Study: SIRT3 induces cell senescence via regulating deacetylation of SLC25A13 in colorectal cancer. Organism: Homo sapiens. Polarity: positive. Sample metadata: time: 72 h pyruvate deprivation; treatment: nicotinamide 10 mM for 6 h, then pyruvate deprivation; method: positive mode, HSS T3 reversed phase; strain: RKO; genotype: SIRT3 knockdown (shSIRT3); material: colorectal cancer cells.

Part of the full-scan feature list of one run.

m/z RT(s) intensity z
310.111 117 9.1e5 -
322.991 117 7.1e5 -
341.002 117 7.1e5 -
358.028 117 5.5e5 -
168.048 117 4.5e5 -
155.081 117 3.4e5 -
157.085 117 3.3e5 -
360.067 117 3.1e5 -
309.202 118 4.3e5 -
143.081 118 3.1e5 -
212.042 118 3.0e5 -
162.075 118 5.1e6 1
194.047 118 1.6e6 -
176.037 118 6.6e5 -
143.033 119 2.6e6 -
101.003 119 2.0e6 -
140.070 119 7.6e5 -
148.096 119 4.5e5 -
652.048 119 3.2e5 -
329.942 119 3.0e5 -
102.055 120 4.0e6 -
81.070 121 4.8e6 1
191.048 121 2.0e6 -
630.067 121 8.0e5 1
139.038 121 6.4e5 -
228.062 121 4.8e5 -
88.022 121 4.3e5 -
274.091 121 3.8e5 -
349.052 121 3.5e5 -
141.065 122 1.4e6 -
173.091 122 5.7e5 -
172.096 122 5.4e5 -
100.022 122 4.1e5 -
297.081 122 3.5e5 -
277.102 123 3.5e6 -
103.039 123 3.2e6 -
146.026 123 2.7e6 -
217.067 123 2.1e6 -
160.132 123 1.6e6 -
151.074 123 7.3e5 -
